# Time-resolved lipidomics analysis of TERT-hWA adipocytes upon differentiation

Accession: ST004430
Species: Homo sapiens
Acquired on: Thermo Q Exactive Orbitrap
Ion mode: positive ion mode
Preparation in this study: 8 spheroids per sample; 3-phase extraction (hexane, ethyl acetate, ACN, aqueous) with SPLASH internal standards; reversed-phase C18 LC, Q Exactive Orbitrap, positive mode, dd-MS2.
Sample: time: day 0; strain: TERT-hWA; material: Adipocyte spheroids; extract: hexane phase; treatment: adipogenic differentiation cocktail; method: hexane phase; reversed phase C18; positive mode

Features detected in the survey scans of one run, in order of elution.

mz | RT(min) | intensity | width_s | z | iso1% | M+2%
285.2429 | 16.63 | 4.2e4 | 45 | - | - | -
276.1195 | 16.63 | 4.0e4 | 21 | - | - | -
688.2013 | 16.63 | 3.5e4 | 32 | - | - | -
295.1157 | 16.67 | 6.1e4 | 152 | - | - | -
281.1365 | 16.72 | 5.5e4 | 144 | - | - | -
338.2324 | 16.72 | 4.2e4 | 19 | - | - | -
389.3466 | 16.76 | 4.9e4 | 53 | - | - | -
383.3315 | 16.76 | 4.2e4 | 13 | - | - | -
582.8634 | 16.76 | 4.1e4 | 29 | - | - | -
672.7780 | 16.76 | 3.8e4 | 13 | - | - | -
672.5275 | 16.81 | 4.1e4 | 40 | - | - | -
277.1781 | 16.81 | 3.8e4 | 45 | - | - | -
330.1703 | 16.85 | 4.2e4 | 19 | - | - | -
674.7755 | 16.85 | 4.0e4 | 19 | - | - | -
448.2917 | 16.90 | 4.2e4 | 16 | - | - | -
379.2532 | 16.90 | 3.6e4 | 13 | - | - | -
632.6347 | 16.94 | 1.5e5 | 16 | - | - | -
688.6014 | 16.94 | 1.4e5 | 13 | 1 | 43 | -
920.3127 | 16.94 | 1.3e5 | 13 | - | - | -
921.3140 | 16.94 | 1.3e5 | 13 | - | - | -
376.2334 | 16.94 | 4.8e4 | 362 | - | - | -
732.6182 | 16.98 | 1.5e5 | 11 | 1 | 42 | -
353.1576 | 16.98 | 4.6e4 | 21 | - | - | -
258.2069 | 16.98 | 4.1e4 | 37 | - | - | -
421.8891 | 16.98 | 3.9e4 | 29 | - | - | -
402.3583 | 16.98 | 3.7e4 | 13 | - | - | -
737.5741 | 17.03 | 2.0e5 | 13 | 1 | 43 | -
606.7880 | 17.03 | 4.4e4 | 59 | - | - | -
721.5780 | 17.12 | 9.0e4 | 13 | - | - | -
699.5963 | 17.16 | 7.8e4 | 11 | - | - | -
327.3820 | 17.16 | 5.2e4 | 219 | - | - | -
316.1755 | 17.16 | 4.8e4 | 109 | - | - | -
295.9428 | 17.16 | 4.8e4 | 16 | - | - | -
319.2846 | 17.16 | 4.5e4 | 48 | - | - | -
276.1810 | 17.16 | 4.4e4 | 37 | - | - | -
399.2003 | 17.16 | 3.7e4 | 24 | - | - | -
996.7489 | 17.21 | 1.9e5 | 13 | 1 | 97 | -
1042.7517 | 17.21 | 1.6e5 | 16 | 1 | 77 | -
909.6396 | 17.21 | 1.4e5 | 13 | 1 | 63 | -
750.6398 | 17.21 | 1.2e5 | 16 | - | - | -
969.7184 | 17.21 | 1.2e5 | 11 | - | - | -
968.7153 | 17.21 | 1.1e5 | 11 | - | - | -
1030.7138 | 17.21 | 9.9e4 | 11 | - | - | -
946.5849 | 17.21 | 8.6e4 | 29 | - | - | -
664.6609 | 17.21 | 8.3e4 | 11 | - | - | -
686.6430 | 17.21 | 7.2e4 | 29 | - | - | -
830.8085 | 17.21 | 5.4e4 | 80 | - | - | -
538.1644 | 17.21 | 4.6e4 | 67 | - | - | -
494.8309 | 17.21 | 4.2e4 | 40 | - | - | -
555.1775 | 17.21 | 3.8e4 | 24 | - | - | -
393.2882 | 17.25 | 6.6e4 | 64 | - | - | -
346.0322 | 17.29 | 4.1e4 | 40 | - | - | -
735.6296 | 17.34 | 1.8e5 | 13 | 1 | 50 | -
272.2587 | 17.34 | 4.2e4 | 27 | - | - | -
272.9415 | 17.34 | 4.1e4 | 32 | - | - | -
929.6073 | 17.38 | 1.7e5 | 19 | 1 | 90 | -
924.6516 | 17.38 | 1.7e5 | 24 | 1 | 51 | -
945.5806 | 17.38 | 7.8e4 | 37 | - | - | -
271.2272 | 17.38 | 4.1e4 | 27 | - | - | -
402.3584 | 17.43 | 4.7e4 | 13 | - | - | -
674.6435 | 17.47 | 5.3e4 | 13 | - | - | -
316.2123 | 17.52 | 5.2e4 | 184 | - | - | -
456.2305 | 17.52 | 4.8e4 | 35 | - | - | -
439.8726 | 17.52 | 4.3e4 | 13 | - | - | -
304.2123 | 17.52 | 4.2e4 | 16 | - | - | -
279.1803 | 17.52 | 4.1e4 | 32 | - | - | -
272.2225 | 17.56 | 4.7e4 | 75 | - | - | -
495.8345 | 17.56 | 4.7e4 | 56 | - | - | -
277.1781 | 17.56 | 4.5e4 | 53 | - | - | -
322.2229 | 17.56 | 4.3e4 | 24 | - | - | -
432.9192 | 17.56 | 4.2e4 | 32 | - | - | -
987.6849 | 17.60 | 1.0e5 | 19 | 1 | 89 | -
293.2101 | 17.60 | 4.3e4 | 98 | - | - | -
427.8474 | 17.60 | 4.2e4 | 16 | - | - | -
319.2848 | 17.60 | 4.0e4 | 16 | - | - | -
385.2927 | 17.60 | 3.9e4 | 16 | - | - | -
310.2230 | 17.65 | 4.9e4 | 53 | - | - | -
426.8424 | 17.65 | 3.9e4 | 46 | - | - | -
330.1702 | 17.69 | 5.0e4 | 139 | - | - | -
289.1416 | 17.69 | 4.2e4 | 67 | - | - | -
368.4254 | 17.69 | 4.1e4 | 46 | - | - | -
413.3234 | 17.74 | 3.9e4 | 24 | - | - | -
300.2538 | 17.74 | 3.7e4 | 21 | - | - | -
613.1842 | 17.78 | 4.2e4 | 40 | - | - | -
1100.7634 | 17.78 | 4.1e4 | 22 | - | - | -
672.7785 | 17.78 | 3.9e4 | 43 | - | - | -
1072.7402 | 17.83 | 6.7e4 | 21 | - | - | -
276.2174 | 17.83 | 5.4e4 | 149 | - | - | -
409.2723 | 17.83 | 5.3e4 | 115 | - | - | -
431.2386 | 17.83 | 4.4e4 | 94 | - | - | -
674.7751 | 17.83 | 4.1e4 | 85 | - | - | -
571.4368 | 17.92 | 5.7e4 | 192 | - | - | -
693.8373 | 17.92 | 4.3e4 | 38 | - | - | -
334.2228 | 17.96 | 5.5e4 | 91 | - | - | -
1073.7434 | 17.96 | 5.3e4 | 19 | - | - | -
504.8611 | 17.96 | 4.5e4 | 67 | - | - | -
310.2005 | 17.96 | 4.1e4 | 16 | - | - | -
318.2280 | 17.96 | 3.9e4 | 16 | - | - | -
300.1138 | 18.01 | 4.4e4 | 24 | - | - | -
298.2458 | 18.01 | 4.3e4 | 53 | - | - | -
